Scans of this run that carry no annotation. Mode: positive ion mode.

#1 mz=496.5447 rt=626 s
115.0768 | 14.6
127.1454 | 14.8
227.0209 | 16.5
230.2097 | 15.3
254.2787 | 21.8
282.3179 | 16.5
353.3500 | 15.6
381.9060 | 15.1
383.2123 | 16.7
472.5443 | 15.3
478.5352 | 25.1
478.5618 | 15.1
494.5618 | 92.6
496.5444 | 100.0

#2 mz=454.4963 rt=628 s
126.1074 | 8.9
187.0384 | 11.3
193.0820 | 10.0
226.2491 | 18.3
228.2292 | 13.0
228.2682 | 8.5
230.2373 | 9.2
254.2772 | 21.6
265.2073 | 8.9
279.1665 | 8.6
409.4083 | 9.7
436.5058 | 8.9
452.4805 | 18.1
454.4962 | 100.0

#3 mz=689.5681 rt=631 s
184.0723 | 100.0
219.1745 | 10.3
239.2359 | 11.3
283.1166 | 9.6
291.1225 | 10.8
325.2654 | 9.1
332.2682 | 10.6
372.3105 | 9.6
383.3104 | 9.2
405.2852 | 10.6
433.3262 | 10.4
549.4992 | 10.9
665.1303 | 9.9
689.5707 | 27.0

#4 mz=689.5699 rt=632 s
98.9873 | 12.2
109.1052 | 12.2
139.0764 | 14.0
172.9843 | 12.9
179.1372 | 15.5
184.0710 | 100.0
184.9892 | 14.4
325.2651 | 10.9
350.2370 | 12.2
351.2123 | 10.9
405.3648 | 14.0
406.2979 | 15.0
551.5023 | 15.7
689.5668 | 55.8

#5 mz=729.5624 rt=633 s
109.1015 | 7.3
121.1001 | 6.0
124.9967 | 8.7
184.0723 | 100.0
185.0775 | 9.1
311.2516 | 5.3
337.2672 | 11.2
339.2852 | 51.5
340.2903 | 14.6
363.2896 | 10.9
364.2631 | 5.3
390.2699 | 8.1
587.5372 | 7.6
727.5726 | 6.3

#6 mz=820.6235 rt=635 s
146.9769 | 12.3
184.0720 | 100.0
185.0752 | 12.3
209.1188 | 11.2
354.3737 | 14.7
395.3572 | 9.9
677.5452 | 11.0
682.1423 | 9.3
697.6746 | 9.1
723.4833 | 9.5
754.5470 | 9.3
758.5327 | 14.2
818.4853 | 10.8
820.6255 | 18.1

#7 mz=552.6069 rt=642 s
59.0523 | 13.2
226.2541 | 23.4
254.2832 | 100.0
255.2847 | 17.1
268.3004 | 34.0
282.3138 | 83.4
283.3165 | 28.8
296.3257 | 31.7
464.5176 | 35.0
466.5210 | 13.5
492.5527 | 17.2
521.5823 | 11.8
550.6238 | 24.6
552.6079 | 18.3

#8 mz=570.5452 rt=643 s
104.0715 | 6.2
122.0817 | 15.4
124.0866 | 4.8
268.2626 | 5.1
283.2608 | 5.6
283.3178 | 4.4
284.2634 | 6.8
311.2934 | 100.0
312.2968 | 41.2
313.3029 | 8.1
388.3403 | 10.9
388.3878 | 4.5
389.3459 | 4.8
570.5403 | 14.8

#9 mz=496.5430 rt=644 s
111.0423 | 8.4
135.0044 | 8.4
240.2720 | 17.1
254.2865 | 11.6
255.2832 | 17.0
265.1167 | 9.4
268.2980 | 11.4
269.3017 | 7.9
270.2683 | 11.1
272.2917 | 12.7
389.2709 | 9.0
478.5312 | 16.3
494.5288 | 100.0
496.5440 | 77.5

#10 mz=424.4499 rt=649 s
49.9869 | 9.1
95.0929 | 9.6
116.1088 | 10.0
121.1002 | 8.7
136.0595 | 12.2
137.0536 | 13.4
167.1415 | 7.7
221.1056 | 7.7
228.2281 | 14.9
238.1236 | 10.2
293.1568 | 7.7
355.2988 | 7.5
391.3599 | 8.0
424.4498 | 100.0

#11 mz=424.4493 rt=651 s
119.0856 | 7.9
135.0115 | 8.6
161.0692 | 10.7
189.0175 | 8.0
197.1066 | 9.2
200.2009 | 11.8
201.2006 | 8.3
203.1011 | 14.7
237.1206 | 11.3
257.2582 | 7.9
280.1975 | 8.3
385.1917 | 9.0
409.1356 | 8.6
424.4474 | 100.0

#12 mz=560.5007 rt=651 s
63.9436 | 7.3
165.0515 | 7.6
207.1035 | 6.9
249.1783 | 7.7
258.2777 | 6.8
282.2675 | 6.6
286.3128 | 9.0
294.1929 | 8.8
331.9745 | 7.5
347.2451 | 6.6
353.0550 | 7.3
522.5677 | 12.1
558.5662 | 9.3
560.4998 | 100.0

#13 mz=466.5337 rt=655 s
109.1031 | 3.4
171.1409 | 3.5
177.0893 | 3.4
193.0781 | 3.4
227.2636 | 3.6
242.2780 | 3.5
244.2536 | 3.4
254.2882 | 7.2
270.3012 | 3.4
273.2537 | 3.6
365.2105 | 3.7
381.1801 | 3.5
418.3581 | 4.1
466.5340 | 100.0

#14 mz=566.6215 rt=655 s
226.2500 | 7.9
254.2776 | 16.2
268.2998 | 6.4
282.3131 | 43.7
283.2599 | 11.1
283.3178 | 11.4
311.2921 | 100.0
388.3469 | 5.7
464.5202 | 5.7
478.5372 | 8.1
510.5559 | 19.4
511.5719 | 6.3
520.5845 | 14.6
566.6218 | 11.2

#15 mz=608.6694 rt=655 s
124.0868 | 6.4
177.1660 | 6.5
254.2796 | 7.4
268.2941 | 16.7
269.3032 | 9.9
282.3133 | 100.0
283.3212 | 26.2
340.3592 | 7.3
413.2105 | 6.4
419.0191 | 7.1
492.5437 | 7.1
520.5856 | 10.0
521.5981 | 8.3
608.6637 | 14.0

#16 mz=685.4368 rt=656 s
108.0611 | 3.7
113.0980 | 3.4
133.0828 | 3.3
148.0828 | 3.3
295.1547 | 3.3
441.2763 | 3.5
560.5043 | 4.1
598.3544 | 4.0
609.3915 | 4.0
629.1344 | 3.3
665.4688 | 4.6
674.1249 | 3.4
682.5376 | 3.5
685.4345 | 100.0

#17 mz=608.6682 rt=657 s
169.2037 | 9.6
254.2783 | 12.0
268.2965 | 13.1
280.2968 | 13.6
282.1268 | 9.9
282.3141 | 100.0
283.3161 | 28.7
284.3213 | 9.6
454.4935 | 10.5
492.5427 | 17.0
494.5347 | 13.1
520.5760 | 20.0
521.5736 | 12.1
538.5978 | 30.4

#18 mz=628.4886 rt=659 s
163.1466 | 7.3
166.0896 | 7.2
166.1152 | 6.7
203.1404 | 7.5
311.2863 | 7.4
313.1689 | 6.8
391.1948 | 6.7
476.1498 | 7.5
558.5557 | 6.6
560.2670 | 6.9
560.5009 | 100.0
561.5043 | 50.4
562.5049 | 10.3
626.3652 | 8.2

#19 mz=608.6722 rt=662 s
254.2805 | 15.7
267.1568 | 9.8
268.2984 | 22.0
282.3129 | 100.0
296.3345 | 11.5
421.2375 | 10.6
422.2825 | 9.7
451.4990 | 9.7
482.5438 | 10.9
492.5500 | 10.7
520.5748 | 10.4
520.6087 | 10.0
538.5782 | 15.1
608.6637 | 14.2

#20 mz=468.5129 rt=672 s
124.0837 | 14.1
131.0818 | 14.7
137.0561 | 13.8
150.1314 | 16.5
162.0974 | 13.2
194.1123 | 15.2
223.1144 | 14.5
240.1218 | 13.0
254.2765 | 21.1
307.2178 | 13.8
312.0446 | 15.6
450.5029 | 16.0
466.5310 | 100.0
468.5110 | 43.7

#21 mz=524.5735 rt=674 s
224.0988 | 9.7
242.2834 | 9.7
249.1129 | 10.7
254.2797 | 24.0
255.2809 | 11.3
268.2966 | 19.6
282.3101 | 26.3
337.1781 | 10.6
427.0061 | 9.7
464.5145 | 14.0
521.8799 | 10.0
522.5637 | 100.0
522.5938 | 64.8
524.5798 | 50.1

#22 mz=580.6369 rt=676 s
111.1137 | 10.9
209.1223 | 11.2
254.2836 | 100.0
255.2899 | 13.8
282.3136 | 70.5
283.3148 | 17.9
311.2921 | 22.0
492.5464 | 25.8
493.5473 | 26.2
494.5556 | 25.6
510.5619 | 10.9
520.5685 | 12.4
578.6634 | 18.5
580.6422 | 29.7

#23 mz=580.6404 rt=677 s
124.0877 | 10.7
132.1035 | 10.7
240.2685 | 12.5
254.2831 | 90.7
255.2832 | 37.4
268.2952 | 18.8
269.2957 | 13.8
282.3145 | 100.0
283.3137 | 40.5
311.2800 | 16.9
464.2794 | 11.0
492.5489 | 25.0
493.5577 | 18.6
510.5543 | 15.6

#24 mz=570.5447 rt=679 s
104.0706 | 6.8
120.0853 | 6.4
123.0460 | 6.8
242.2464 | 10.1
274.7537 | 6.2
283.2639 | 12.0
283.3194 | 9.9
308.7211 | 6.8
311.2925 | 100.0
312.2958 | 18.8
313.3239 | 9.6
511.5595 | 7.4
554.8462 | 5.9
570.5464 | 20.3

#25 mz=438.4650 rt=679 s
64.0024 | 10.4
123.0400 | 12.1
123.0813 | 11.7
157.0804 | 11.0
162.9944 | 10.4
163.0731 | 10.8
191.0674 | 10.8
227.0926 | 13.7
242.2455 | 19.0
285.2964 | 13.0
311.2094 | 10.6
327.2251 | 11.4
377.1542 | 10.6
438.4643 | 100.0

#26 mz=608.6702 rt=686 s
181.1326 | 7.7
269.3088 | 7.8
282.3126 | 100.0
283.3190 | 14.7
296.3296 | 9.6
311.2893 | 7.6
492.5494 | 9.1
493.5631 | 13.5
520.5782 | 31.1
521.5833 | 16.3
523.5801 | 8.5
538.5969 | 11.4
606.5449 | 11.9
608.6708 | 9.9

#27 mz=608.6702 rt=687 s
140.0837 | 7.0
252.2750 | 7.7
268.2977 | 7.1
272.3210 | 7.5
282.3130 | 100.0
283.3156 | 29.2
336.1193 | 6.9
375.1418 | 7.2
454.4933 | 6.9
492.5426 | 8.8
520.5813 | 14.3
539.5817 | 7.3
606.5397 | 7.8
608.6669 | 21.0

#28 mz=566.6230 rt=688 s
242.2433 | 13.4
254.2841 | 47.5
267.2702 | 10.3
268.2937 | 14.2
279.1966 | 10.8
282.3128 | 100.0
283.3162 | 20.3
311.2917 | 63.7
338.3827 | 12.4
478.5298 | 10.9
510.5627 | 20.3
520.5825 | 18.6
564.5147 | 11.2
566.6264 | 18.7

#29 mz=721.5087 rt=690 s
124.9985 | 11.7
164.0081 | 18.8
184.0714 | 56.5
266.2609 | 10.6
300.3723 | 10.8
361.2717 | 100.0
364.2596 | 21.0
542.4905 | 18.0
577.5204 | 16.0
666.4879 | 19.9
681.4803 | 17.5
682.4752 | 13.9
718.8067 | 11.0
719.8105 | 11.3

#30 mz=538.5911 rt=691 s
254.2832 | 100.0
255.2885 | 12.3
255.3229 | 9.6
268.2996 | 30.5
269.3059 | 13.3
282.3128 | 85.2
283.3182 | 23.9
296.3284 | 16.1
492.5465 | 13.8
493.5569 | 19.2
535.3379 | 10.1
536.3151 | 14.4
536.6231 | 14.3
538.5905 | 13.8

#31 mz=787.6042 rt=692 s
63.9277 | 3.1
105.1105 | 3.1
124.0872 | 5.6
146.9772 | 3.3
162.9565 | 3.1
164.0042 | 3.2
184.0723 | 100.0
185.0752 | 10.9
186.0778 | 3.8
350.1699 | 3.9
663.4588 | 3.7
729.5133 | 3.3
784.5836 | 7.7
787.6080 | 4.4

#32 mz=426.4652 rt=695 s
94.9709 | 13.2
124.0927 | 20.8
162.9969 | 13.0
198.2202 | 35.2
202.2434 | 13.2
212.2320 | 13.4
226.2516 | 31.4
231.2541 | 15.9
254.2811 | 41.7
277.1509 | 13.4
283.3156 | 15.1
351.1671 | 15.7
409.4638 | 25.8
426.4631 | 100.0

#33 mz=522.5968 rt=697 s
60.9069 | 17.4
123.0439 | 16.1
125.0874 | 13.4
130.1596 | 12.6
151.1440 | 12.3
237.1006 | 15.0
254.2808 | 12.3
256.2628 | 13.2
282.3124 | 33.9
286.3127 | 13.7
293.1267 | 14.1
298.3602 | 14.5
465.5317 | 19.4
522.5970 | 100.0

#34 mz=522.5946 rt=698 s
109.1050 | 8.1
118.0876 | 7.4
183.1363 | 9.0
242.1403 | 7.7
275.1196 | 8.1
282.3068 | 10.9
307.1445 | 10.2
325.1787 | 8.9
344.2177 | 8.4
377.2237 | 9.0
455.5071 | 7.6
461.3505 | 7.4
520.5715 | 8.9
522.5967 | 100.0

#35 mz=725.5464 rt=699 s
164.0076 | 49.9
201.1632 | 27.3
339.2890 | 36.6
361.2718 | 100.0
362.2770 | 52.0
364.2598 | 45.0
542.4891 | 26.4
543.4933 | 31.9
666.4826 | 49.0
667.4872 | 28.4
681.4865 | 36.1
685.4352 | 64.6
686.4402 | 21.2
725.5480 | 68.7

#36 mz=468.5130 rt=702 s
162.9997 | 12.8
191.1826 | 14.5
226.2503 | 21.0
244.2573 | 12.0
267.1308 | 13.4
268.3017 | 13.9
272.2853 | 12.6
287.1708 | 32.2
321.1735 | 14.1
355.1691 | 12.0
362.1779 | 13.4
465.2274 | 15.1
466.5409 | 24.2
468.5174 | 100.0

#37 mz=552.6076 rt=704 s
179.0122 | 9.9
226.2491 | 30.8
254.2810 | 100.0
255.2900 | 15.4
268.2979 | 21.9
270.3152 | 13.3
282.3119 | 96.8
283.3162 | 46.2
464.5179 | 36.1
465.5262 | 13.2
520.5696 | 13.7
534.5571 | 23.4
550.5873 | 11.8
552.6022 | 9.6

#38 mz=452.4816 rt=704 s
107.0574 | 4.7
109.0969 | 4.1
187.0360 | 7.1
209.0749 | 5.8
214.2516 | 4.6
228.2305 | 10.9
232.0925 | 4.6
249.1510 | 5.3
256.2598 | 9.6
263.7433 | 4.8
269.2369 | 4.5
315.1884 | 4.2
450.3888 | 5.4
452.4817 | 100.0

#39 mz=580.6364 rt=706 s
254.2826 | 100.0
255.2886 | 24.6
268.2995 | 10.5
282.3139 | 90.0
283.3173 | 15.1
289.3408 | 8.0
492.5473 | 34.0
493.4813 | 10.5
493.5506 | 17.1
510.5643 | 8.6
511.5598 | 11.7
512.5659 | 9.1
524.5726 | 9.1
580.6395 | 13.5

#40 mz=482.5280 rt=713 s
96.0879 | 7.1
209.1047 | 8.6
211.0956 | 8.0
223.0970 | 7.7
226.2509 | 13.2
228.2281 | 11.9
230.2463 | 11.3
254.2844 | 31.3
255.2852 | 9.9
258.2746 | 16.5
282.3173 | 12.4
464.5193 | 14.7
480.5130 | 32.0
482.5276 | 100.0

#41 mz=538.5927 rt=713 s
125.0917 | 6.9
140.0837 | 8.7
240.2698 | 7.2
254.2813 | 100.0
255.2857 | 11.8
282.3137 | 55.0
283.3162 | 20.3
325.2683 | 7.1
482.5244 | 11.6
492.5470 | 18.7
493.5503 | 9.1
536.5743 | 8.0
536.6078 | 14.5
538.5897 | 21.0

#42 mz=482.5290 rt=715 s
167.1826 | 7.1
183.0635 | 6.6
226.2477 | 9.7
227.2541 | 11.2
254.2832 | 28.4
255.2899 | 11.0
256.2986 | 8.4
258.2733 | 14.4
286.3087 | 9.0
351.1740 | 9.0
371.1672 | 6.7
464.5211 | 13.1
480.5094 | 41.9
482.5267 | 100.0

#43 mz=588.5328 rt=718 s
95.0834 | 12.8
104.1094 | 12.4
130.0984 | 12.4
137.0656 | 14.2
166.0925 | 12.8
243.0974 | 13.0
250.0734 | 13.8
351.2496 | 13.8
363.2606 | 16.1
448.3452 | 13.8
472.3933 | 12.4
549.5082 | 12.4
585.5233 | 12.4
588.5332 | 100.0

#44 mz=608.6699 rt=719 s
131.0979 | 6.0
254.2864 | 12.0
255.0455 | 5.5
268.2960 | 8.1
282.3128 | 100.0
283.3177 | 36.5
368.2061 | 5.9
377.0002 | 6.0
482.5337 | 7.6
492.5597 | 7.7
520.5815 | 13.5
538.5929 | 6.1
565.3137 | 6.8
608.6679 | 14.1

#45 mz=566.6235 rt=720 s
240.2706 | 9.3
252.2675 | 21.3
254.2795 | 17.3
264.2669 | 100.0
265.2697 | 21.9
268.2987 | 33.3
282.2766 | 32.1
282.3120 | 45.7
283.3165 | 20.1
311.2987 | 20.1
510.5569 | 18.5
520.5769 | 21.3
521.5844 | 11.2
566.6176 | 16.0

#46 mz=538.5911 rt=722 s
240.2653 | 14.1
254.2819 | 91.7
255.2850 | 20.9
268.2956 | 13.3
282.2791 | 30.8
282.3136 | 100.0
283.3172 | 17.3
299.3013 | 15.0
482.5249 | 20.1
492.5457 | 35.7
493.5535 | 22.4
506.5699 | 11.1
536.6066 | 14.2
538.5858 | 12.8

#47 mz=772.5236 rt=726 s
146.9866 | 7.2
147.0035 | 7.2
168.1864 | 7.1
184.0709 | 100.0
185.0756 | 12.7
349.1100 | 8.6
364.8983 | 7.5
385.2729 | 9.8
494.5279 | 7.3
558.2549 | 7.6
586.5249 | 7.8
729.4843 | 7.6
732.5155 | 7.7
772.5154 | 16.2

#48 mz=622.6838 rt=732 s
254.2857 | 64.4
282.3140 | 100.0
283.3159 | 33.1
296.3268 | 27.1
343.1688 | 26.0
351.3093 | 24.9
410.3267 | 26.7
493.5575 | 39.5
494.5532 | 33.8
508.5427 | 28.5
512.5737 | 26.3
558.0134 | 28.1
618.9168 | 25.6
622.6886 | 29.9

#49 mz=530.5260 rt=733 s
111.0927 | 13.3
123.0814 | 14.5
130.1006 | 12.9
137.0608 | 14.0
179.1078 | 13.5
190.1614 | 13.3
225.1320 | 13.3
289.1719 | 14.7
313.1623 | 14.5
444.6656 | 16.1
457.2017 | 13.3
485.4472 | 16.6
526.2106 | 14.3
530.5226 | 100.0

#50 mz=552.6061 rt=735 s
226.2502 | 17.9
254.2841 | 50.8
255.2856 | 17.7
268.3009 | 8.5
282.3136 | 100.0
283.3181 | 27.3
464.5148 | 20.0
465.5250 | 18.6
492.5525 | 13.6
508.5463 | 19.0
509.5498 | 17.8
520.5797 | 16.1
550.6263 | 15.8
552.6100 | 13.5

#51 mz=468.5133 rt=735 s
114.1321 | 10.7
119.0856 | 17.8
205.1230 | 10.3
221.0114 | 14.8
239.0862 | 11.5
253.0210 | 10.7
268.3009 | 17.6
272.2917 | 10.7
277.1415 | 10.6
443.3254 | 10.7
450.4992 | 14.0
451.5042 | 13.5
466.5002 | 49.1
468.5128 | 100.0

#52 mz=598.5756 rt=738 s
121.1049 | 19.1
122.0820 | 26.6
196.1117 | 16.0
212.2412 | 18.6
283.3140 | 23.5
311.2924 | 100.0
312.2964 | 42.4
321.2377 | 18.6
343.1792 | 18.2
363.2911 | 21.8
373.2392 | 16.0
388.3418 | 28.1
388.4055 | 15.5
598.5773 | 16.7

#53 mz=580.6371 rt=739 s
166.0925 | 11.4
240.2667 | 8.9
254.2819 | 97.5
255.2861 | 37.0
263.1626 | 11.2
268.2960 | 17.2
282.3128 | 100.0
283.3175 | 16.5
296.3300 | 9.6
492.5538 | 22.1
493.5542 | 13.2
510.5600 | 19.3
511.5618 | 9.8
580.6332 | 14.8

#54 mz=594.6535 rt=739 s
254.2817 | 63.5
254.3095 | 20.9
268.2961 | 30.8
269.2993 | 15.4
282.3113 | 49.0
283.3251 | 15.6
295.1722 | 16.1
311.2920 | 100.0
351.1788 | 18.0
460.1308 | 14.9
464.5218 | 16.8
507.5673 | 20.7
530.5286 | 16.6
538.5890 | 44.2

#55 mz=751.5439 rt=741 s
146.9807 | 22.8
164.0072 | 43.4
181.0499 | 22.8
184.0699 | 24.9
209.0823 | 20.6
253.0665 | 100.0
271.0777 | 24.9
361.2726 | 47.4
362.2687 | 18.1
364.2622 | 23.4
389.2987 | 59.8
390.2712 | 29.6
707.4969 | 19.8
749.5184 | 19.8

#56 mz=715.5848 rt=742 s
95.8565 | 16.2
141.9370 | 18.6
164.0056 | 14.8
184.0749 | 100.0
339.2904 | 25.3
387.2043 | 18.6
470.3314 | 14.8
546.5173 | 15.4
577.5263 | 34.5
655.4545 | 16.4
656.6027 | 17.0
657.4485 | 19.7
669.4012 | 19.1
715.5886 | 27.0

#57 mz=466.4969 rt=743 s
111.0823 | 7.9
121.0611 | 7.7
125.0208 | 7.5
228.2306 | 20.6
240.2646 | 12.0
256.2679 | 14.1
267.1179 | 7.9
344.1777 | 8.8
348.2683 | 7.7
368.2063 | 7.4
377.2977 | 9.3
450.4848 | 12.0
451.5205 | 7.8
466.4980 | 100.0

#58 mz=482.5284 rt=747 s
123.0409 | 41.5
155.0689 | 27.6
181.0868 | 24.0
229.8746 | 27.6
239.1215 | 30.9
247.1300 | 28.1
254.2816 | 68.7
282.3204 | 37.0
283.3098 | 34.5
286.2987 | 24.8
309.2275 | 30.1
453.2610 | 23.2
464.5192 | 30.5
482.5258 | 100.0

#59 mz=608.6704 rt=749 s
268.3036 | 14.5
269.3033 | 8.0
282.3128 | 100.0
283.3142 | 25.5
296.3296 | 12.8
314.3416 | 8.6
455.4986 | 9.6
482.5169 | 8.5
492.5405 | 8.7
520.5807 | 15.3
520.6302 | 8.4
521.5790 | 13.5
538.5880 | 16.4
608.6695 | 12.8

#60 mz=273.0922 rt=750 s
110.0956 | 14.1
134.9999 | 11.5
145.0581 | 10.4
148.0856 | 29.3
149.0799 | 12.5
149.1038 | 11.9
157.0656 | 10.0
158.0686 | 11.0
172.0814 | 13.5
205.1058 | 12.9
214.0943 | 10.6
230.1367 | 100.0
232.1469 | 10.2
255.1183 | 11.9

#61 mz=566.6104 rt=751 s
124.0844 | 11.6
216.8555 | 8.4
226.2505 | 10.0
240.2650 | 12.8
254.2821 | 33.8
268.2983 | 12.8
282.3138 | 100.0
283.3157 | 22.2
451.3591 | 8.2
464.5259 | 8.7
509.5734 | 8.3
510.5695 | 19.8
518.4691 | 9.3
520.5816 | 26.0

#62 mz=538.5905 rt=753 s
113.0833 | 16.5
254.2829 | 81.0
254.3121 | 20.4
255.2825 | 15.1
256.2943 | 20.8
257.0324 | 15.1
268.2998 | 17.1
282.3122 | 100.0
283.3175 | 21.0
482.5258 | 65.1
492.5500 | 42.9
493.5539 | 21.0
536.5763 | 56.3
538.5892 | 16.1

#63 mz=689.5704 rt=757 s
117.0425 | 14.1
163.0656 | 15.2
184.0715 | 41.6
211.0929 | 15.4
230.1342 | 16.0
250.1644 | 14.1
339.2921 | 17.5
401.1734 | 15.2
405.3028 | 15.6
411.3441 | 27.2
433.3245 | 23.0
551.5133 | 18.1
686.4413 | 18.6
689.5650 | 100.0

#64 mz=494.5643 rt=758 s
123.0814 | 6.0
181.0827 | 7.0
213.2267 | 6.4
240.0942 | 5.7
251.1639 | 6.1
254.2810 | 6.5
256.3041 | 6.6
268.2949 | 6.1
273.3062 | 7.1
305.1346 | 6.6
357.1152 | 5.5
479.2526 | 6.1
492.2908 | 8.6
494.5631 | 100.0

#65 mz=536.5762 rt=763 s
151.1509 | 5.6
223.0605 | 6.0
254.2805 | 56.2
255.2856 | 6.8
264.2678 | 5.7
268.2985 | 6.7
282.2766 | 6.1
282.3123 | 24.4
473.2521 | 5.8
482.5240 | 11.1
483.5332 | 5.9
492.5435 | 28.9
493.5527 | 7.7
536.5750 | 100.0

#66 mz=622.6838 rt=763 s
141.1607 | 21.1
246.1309 | 24.4
254.2824 | 69.7
264.2624 | 32.0
268.2977 | 20.8
282.3098 | 100.0
313.1581 | 21.4
345.3503 | 24.1
429.1839 | 21.1
492.5468 | 24.7
508.5363 | 24.7
510.5589 | 28.0
520.5779 | 26.1
521.5932 | 26.7

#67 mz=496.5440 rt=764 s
80.1057 | 8.1
124.0912 | 11.9
226.2519 | 8.1
254.2794 | 11.8
268.2951 | 12.8
272.1901 | 9.7
272.2934 | 8.7
275.1199 | 7.8
308.0548 | 8.3
317.1252 | 7.9
435.2349 | 10.2
461.2571 | 8.5
494.5648 | 100.0
496.5440 | 64.9

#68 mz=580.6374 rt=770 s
254.2825 | 100.0
265.2689 | 13.4
269.3035 | 11.9
282.3125 | 90.0
283.3167 | 31.3
284.2946 | 14.3
310.3390 | 8.9
421.8613 | 9.2
456.5301 | 8.7
492.5469 | 31.4
493.5533 | 19.3
494.5704 | 13.2
510.5609 | 12.0
520.5718 | 9.1

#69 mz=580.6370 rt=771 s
182.0835 | 8.7
254.2813 | 69.4
255.2796 | 15.4
264.2638 | 21.9
268.2642 | 9.5
268.2968 | 9.5
282.3138 | 100.0
283.3192 | 17.1
296.2878 | 10.9
360.9190 | 8.9
492.5459 | 36.5
493.5529 | 23.1
510.5534 | 20.1
580.6431 | 14.2

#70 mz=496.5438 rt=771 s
123.0439 | 26.2
146.9387 | 17.8
205.0944 | 19.7
221.0758 | 15.2
237.1495 | 13.7
240.2718 | 19.5
258.2729 | 14.0
270.3174 | 13.5
286.2991 | 13.5
296.3240 | 13.7
353.1631 | 13.7
478.5370 | 14.8
494.5610 | 93.8
496.5446 | 100.0

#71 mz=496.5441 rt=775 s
177.0919 | 16.6
190.8172 | 14.0
234.1167 | 16.4
240.2613 | 21.2
254.2810 | 21.7
268.2951 | 19.5
287.2148 | 14.7
293.0961 | 14.7
335.1947 | 14.0
414.3264 | 14.9
479.5405 | 15.5
493.9368 | 14.9
494.5624 | 79.2
496.5497 | 100.0

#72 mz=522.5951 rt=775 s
121.1026 | 7.6
226.2579 | 8.3
242.8371 | 7.5
261.1800 | 7.4
269.2956 | 7.1
282.3102 | 7.5
300.3308 | 8.0
324.3839 | 8.1
348.2422 | 7.1
380.4430 | 7.1
395.2001 | 7.2
465.5211 | 9.3
520.5884 | 13.9
522.5961 | 100.0

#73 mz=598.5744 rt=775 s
104.0718 | 16.6
204.1506 | 12.5
283.3177 | 13.4
309.1582 | 13.1
311.2916 | 100.0
312.2963 | 56.3
313.2961 | 18.4
352.2748 | 12.2
388.3369 | 14.6
492.5428 | 22.3
539.5950 | 23.4
555.4557 | 11.6
558.5694 | 17.9
598.5779 | 20.4

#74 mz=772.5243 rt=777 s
164.0069 | 22.2
184.0723 | 100.0
185.0755 | 9.4
385.2674 | 7.4
443.2922 | 8.4
627.5396 | 10.8
629.5390 | 9.0
631.5414 | 7.8
698.4855 | 7.8
730.4964 | 10.0
731.4968 | 6.9
732.5076 | 10.9
769.4819 | 7.2
772.5249 | 17.8

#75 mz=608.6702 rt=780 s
119.0053 | 10.8
254.2827 | 12.7
270.3127 | 11.1
270.9727 | 9.8
282.3136 | 100.0
283.3185 | 24.7
325.2254 | 9.1
367.1691 | 13.0
454.4939 | 13.7
494.5667 | 9.1
520.5776 | 34.4
538.5911 | 12.0
539.5905 | 10.7
608.6743 | 22.1

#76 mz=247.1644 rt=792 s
50.9398 | 13.8
91.0605 | 14.1
107.0639 | 17.1
124.0865 | 100.0
125.0926 | 13.6
148.0859 | 30.0
150.0508 | 14.1
160.0858 | 13.1
164.0949 | 15.0
165.1143 | 21.8
169.0743 | 15.7
173.0597 | 14.3
176.1036 | 15.7
189.1099 | 21.8

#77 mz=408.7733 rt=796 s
163.0128 | 21.2
184.0724 | 36.7
232.9248 | 14.8
295.1924 | 21.2
313.2025 | 67.2
319.1940 | 20.3
331.2117 | 100.0
332.2142 | 21.3
337.2030 | 55.2
338.2060 | 19.3
339.2184 | 39.1
349.2228 | 20.8
362.2579 | 23.0
371.2621 | 32.5

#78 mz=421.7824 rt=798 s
295.1939 | 24.6
313.2040 | 31.6
319.1942 | 23.5
321.2059 | 36.1
327.1674 | 23.3
331.2096 | 33.0
332.2147 | 29.3
335.1683 | 30.2
339.2186 | 100.0
340.2239 | 30.9
343.1948 | 32.5
355.1924 | 23.9
357.2289 | 26.9
359.2617 | 23.3

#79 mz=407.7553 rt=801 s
163.0154 | 28.9
184.0703 | 52.8
295.1925 | 29.1
313.2023 | 63.0
327.1664 | 34.4
331.2169 | 36.7
333.1470 | 28.1
335.1647 | 74.1
336.1675 | 29.6
337.1809 | 100.0
347.1905 | 30.7
353.1759 | 43.5
355.1914 | 64.8
356.1992 | 28.3

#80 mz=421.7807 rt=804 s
124.9966 | 40.2
313.2030 | 54.5
322.2208 | 34.6
331.2125 | 65.4
333.1410 | 38.7
335.1651 | 54.2
337.1731 | 40.2
339.2183 | 100.0
355.1877 | 42.8
357.2071 | 36.1
357.2368 | 48.5
359.2324 | 32.7
359.2625 | 32.0
371.2707 | 42.8

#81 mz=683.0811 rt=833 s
173.0388 | 10.0
414.7788 | 10.7
416.7851 | 11.3
440.8335 | 11.3
441.1466 | 10.4
478.7295 | 11.1
491.8923 | 13.5
540.9897 | 15.0
548.7522 | 11.1
554.5413 | 14.1
573.4943 | 12.8
618.1044 | 11.1
622.0258 | 100.0
623.0179 | 14.3

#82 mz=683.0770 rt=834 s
128.9942 | 13.6
155.0739 | 10.6
356.0898 | 14.7
390.9431 | 12.1
444.8745 | 14.3
484.8598 | 10.2
523.7276 | 13.8
536.9612 | 11.7
543.6562 | 10.2
600.9340 | 13.6
618.9302 | 13.2
622.0264 | 100.0
622.1140 | 12.7
623.0202 | 16.0

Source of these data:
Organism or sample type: Homo sapiens
MS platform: maXis
Study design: Sputum samples from a single cystic fibrosis patient were collected under a rapid response clinic during acute exacerbation events. The metabolomes of sputum at different collection times are profiled to track changes in the lung microbial and host metabolites.
Preparation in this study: Sputum metabolites extracted with ethyl acetate and methanol; LC-MS/MS on a maXis qTOF; molecular networking in GNPS.
Run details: clinical group: cystic fibrosis; material: sputum
Study: Rapid Response CF94
Repository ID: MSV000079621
